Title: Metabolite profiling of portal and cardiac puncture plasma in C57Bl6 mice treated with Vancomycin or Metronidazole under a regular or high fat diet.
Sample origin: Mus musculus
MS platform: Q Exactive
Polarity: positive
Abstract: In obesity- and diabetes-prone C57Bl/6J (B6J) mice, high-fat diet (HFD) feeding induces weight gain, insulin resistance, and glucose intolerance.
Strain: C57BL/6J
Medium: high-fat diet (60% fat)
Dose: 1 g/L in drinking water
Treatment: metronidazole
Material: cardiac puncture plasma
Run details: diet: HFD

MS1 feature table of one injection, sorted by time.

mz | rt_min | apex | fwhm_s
214.179 | 4.12 | 4.3e5 | 8
617.174 | 4.12 | 4.2e5 | 13
104.045 | 4.12 | 2.5e5 | 10
203.076 | 4.12 | 3.1e5 | 8
478.836 | 4.13 | 8.4e5 | 8
478.792 | 4.13 | 3.5e5 | 7
616.171 | 4.13 | 1.1e6 | 14
480.789 | 4.13 | 9.6e5 | 7
669.174 | 4.13 | 8.5e5 | 10
484.785 | 4.13 | 3.4e5 | 7
73.039 | 4.13 | 2.8e5 | 7
228.194 | 4.13 | 2.3e5 | 12
232.189 | 4.13 | 2.1e5 | 7
700.131 | 4.13 | 1.9e5 | 4
342.246 | 4.13 | 1.8e5 | 13
134.057 | 4.14 | 3.8e5 | 7
697.205 | 4.14 | 3.0e5 | 7
231.071 | 4.14 | 3.0e5 | 10
664.156 | 4.14 | 2.4e5 | 5
225.158 | 4.14 | 2.0e5 | 7
74.096 | 4.14 | 9.2e5 | 3
130.158 | 4.14 | 8.9e5 | 10
188.073 | 4.14 | 4.1e5 | 15
717.158 | 4.14 | 3.6e5 | 5
116.046 | 4.14 | 2.6e5 | 7
147.075 | 4.14 | 5.0e5 | 8
175.070 | 4.14 | 4.3e5 | 11
128.045 | 4.14 | 3.1e5 | 8
671.173 | 4.14 | 3.0e5 | 10
86.060 | 4.14 | 2.0e5 | 8
482.787 | 4.15 | 9.3e5 | 7
219.075 | 4.15 | 6.9e5 | 42
189.061 | 4.15 | 4.3e5 | 13
190.106 | 4.15 | 3.1e5 | 9
162.054 | 4.15 | 2.7e5 | 10
178.118 | 4.15 | 2.5e5 | 5
658.504 | 4.15 | 2.4e5 | 7
155.042 | 4.15 | 4.5e5 | 6
267.057 | 4.16 | 1.1e6 | 7
159.028 | 4.16 | 6.4e5 | 9
194.065 | 4.17 | 8.8e5 | 9
503.865 | 4.17 | 3.4e5 | 7
503.048 | 4.17 | 2.9e5 | 40
450.045 | 4.17 | 2.7e5 | 46
479.830 | 4.17 | 2.8e6 | 9
130.158 | 4.17 | 9.2e5 | 1
369.349 | 4.17 | 3.2e5 | 5
510.203 | 4.17 | 2.8e5 | 5
188.066 | 4.17 | 2.7e5 | 10
177.038 | 4.17 | 2.7e5 | 9
389.053 | 4.17 | 1.8e5 | 39
505.863 | 4.18 | 3.5e5 | 8
287.108 | 4.18 | 2.2e5 | 7
85.039 | 4.19 | 1.8e5 | 13
141.017 | 4.20 | 2.2e6 | 11
497.057 | 4.20 | 5.6e5 | 42
715.058 | 4.20 | 1.4e6 | 47
448.048 | 4.20 | 6.9e5 | 46
144.065 | 4.20 | 4.4e5 | 13
158.080 | 4.21 | 4.2e5 | 8
282.153 | 4.21 | 2.2e5 | 9
499.054 | 4.21 | 6.9e5 | 43
393.048 | 4.21 | 3.8e5 | 46
342.137 | 4.22 | 1.8e5 | 4
501.051 | 4.22 | 5.1e5 | 44
495.060 | 4.22 | 2.2e5 | 36
709.066 | 4.22 | 8.0e5 | 46
196.125 | 4.22 | 5.4e5 | 12
298.094 | 4.24 | 2.2e5 | 7
395.045 | 4.24 | 2.1e5 | 42
283.048 | 4.24 | 3.7e5 | 46
209.054 | 4.25 | 1.5e6 | 13
155.044 | 4.25 | 6.1e5 | 12
204.085 | 4.25 | 5.5e5 | 12
179.044 | 4.25 | 4.5e5 | 13
202.070 | 4.25 | 4.0e5 | 17
212.148 | 4.25 | 4.0e5 | 12
713.060 | 4.25 | 1.8e6 | 46
717.055 | 4.25 | 8.7e5 | 47
248.093 | 4.25 | 4.4e5 | 9
198.075 | 4.25 | 2.8e5 | 11
217.103 | 4.26 | 6.5e5 | 10
712.061 | 4.26 | 2.1e5 | 34
162.075 | 4.26 | 3.8e5 | 6
164.037 | 4.26 | 3.5e5 | 9
264.088 | 4.27 | 2.9e5 | 10
184.059 | 4.27 | 3.7e5 | 17
286.101 | 4.28 | 1.9e5 | 10
711.063 | 4.29 | 1.6e6 | 47
216.085 | 4.29 | 1.2e6 | 15
444.054 | 4.29 | 9.4e5 | 46
285.045 | 4.29 | 5.8e5 | 48
271.090 | 4.29 | 1.8e5 | 10
342.042 | 4.29 | 5.6e5 | 47
707.069 | 4.29 | 2.0e5 | 43
166.049 | 4.30 | 1.8e5 | 10
340.045 | 4.30 | 1.4e6 | 50
186.075 | 4.30 | 5.4e5 | 10
374.090 | 4.30 | 3.7e5 | 7
554.053 | 4.31 | 1.7e5 | 22
336.050 | 4.33 | 8.6e5 | 50
153.065 | 4.33 | 1.4e6 | 6
177.042 | 4.34 | 5.6e5 | 47
442.057 | 4.34 | 4.0e5 | 44
338.047 | 4.34 | 1.7e6 | 49
286.074 | 4.34 | 1.2e6 | 9
446.051 | 4.34 | 1.1e6 | 48
138.054 | 4.34 | 6.6e5 | 10
179.040 | 4.34 | 5.4e5 | 47
287.042 | 4.34 | 3.9e5 | 46
391.051 | 4.34 | 3.8e5 | 47
154.060 | 4.34 | 3.7e5 | 10
553.056 | 4.34 | 1.8e5 | 28
714.058 | 4.35 | 2.2e5 | 25
104.070 | 4.35 | 1.8e5 | 6
173.066 | 4.35 | 2.5e6 | 2
169.035 | 4.35 | 2.5e5 | 9
242.064 | 4.35 | 2.2e5 | 10
168.065 | 4.35 | 2.1e5 | 11
181.037 | 4.35 | 1.9e5 | 46
551.059 | 4.36 | 1.8e5 | 13
140.106 | 4.37 | 4.1e5 | 45
118.086 | 4.37 | 4.4e5 | 5
130.060 | 4.38 | 1.4e6 | 3
127.111 | 4.40 | 1.9e6 | 13
253.163 | 4.40 | 3.6e5 | 7
285.080 | 4.40 | 3.6e5 | 12
263.101 | 4.40 | 2.2e5 | 11
130.060 | 4.41 | 1.7e6 | 2
130.158 | 4.41 | 1.5e6 | 14
153.040 | 4.41 | 6.0e5 | 9
302.069 | 4.41 | 4.2e5 | 14
552.057 | 4.41 | 2.5e5 | 25
87.055 | 4.41 | 1.8e5 | 6
128.114 | 4.41 | 1.7e5 | 12
113.034 | 4.42 | 3.3e5 | 7
121.071 | 4.44 | 9.4e5 | 2
328.230 | 4.44 | 2.4e5 | 7
102.066 | 4.45 | 1.4e6 | 2
121.071 | 4.46 | 1.3e6 | 2
139.049 | 4.46 | 7.0e5 | 1
274.120 | 4.47 | 3.5e5 | 6
474.203 | 4.48 | 4.9e5 | 4
93.036 | 4.48 | 2.3e6 | 5
214.154 | 4.48 | 3.0e5 | 4
280.091 | 4.48 | 2.2e5 | 5
139.049 | 4.49 | 2.4e6 | 2
74.096 | 4.49 | 1.7e6 | 17
121.071 | 4.49 | 1.2e6 | 1
74.096 | 4.50 | 1.8e6 | 1
121.071 | 4.50 | 1.1e6 | 2
83.060 | 4.51 | 4.7e5 | 10
74.096 | 4.52 | 2.1e6 | 2
302.069 | 4.53 | 6.4e5 | 10
550.625 | 4.53 | 2.2e5 | 3
74.096 | 4.53 | 2.1e6 | 2
74.096 | 4.56 | 1.9e6 | 2
83.060 | 4.57 | 6.4e5 | 4
146.979 | 4.57 | 2.2e5 | 25
180.086 | 4.58 | 1.3e6 | 5
144.981 | 4.58 | 3.8e5 | 23
180.064 | 4.59 | 6.4e5 | 5
158.044 | 4.59 | 5.6e5 | 7
102.127 | 4.59 | 5.1e5 | 10
97.028 | 4.59 | 2.2e5 | 9
176.054 | 4.59 | 1.5e6 | 6
228.106 | 4.59 | 1.9e5 | 8
190.070 | 4.61 | 1.8e6 | 8
130.049 | 4.61 | 1.6e6 | 9
158.026 | 4.61 | 1.1e6 | 8
134.044 | 4.61 | 6.7e5 | 6
145.049 | 4.61 | 4.9e5 | 10
172.059 | 4.61 | 4.5e5 | 8
141.000 | 4.61 | 3.8e5 | 26
220.018 | 4.62 | 6.9e5 | 8
148.060 | 4.62 | 2.1e5 | 8
137.045 | 4.63 | 3.4e5 | 8
332.329 | 4.63 | 9.4e5 | 8
203.052 | 4.63 | 1.8e5 | 9
85.028 | 4.63 | 5.2e5 | 10
210.096 | 4.63 | 2.3e5 | 7
140.106 | 4.64 | 5.3e5 | 9
118.049 | 4.64 | 2.0e5 | 5
304.297 | 4.64 | 1.6e6 | 8
198.096 | 4.64 | 1.3e6 | 7
127.038 | 4.64 | 4.2e5 | 10
163.059 | 4.64 | 3.2e5 | 10
122.096 | 4.64 | 2.5e5 | 10
706.145 | 4.64 | 2.0e5 | 4
74.096 | 4.65 | 2.4e6 | 6
102.127 | 4.65 | 6.5e5 | 4
276.072 | 4.65 | 2.4e5 | 7
368.422 | 4.65 | 1.7e5 | 4
83.060 | 4.65 | 7.7e5 | 4
285.088 | 4.65 | 5.4e5 | 7
262.178 | 4.65 | 5.3e5 | 18
261.088 | 4.65 | 3.7e5 | 10
248.093 | 4.65 | 3.1e5 | 2
262.072 | 4.65 | 3.0e5 | 9
168.065 | 4.65 | 2.6e5 | 4
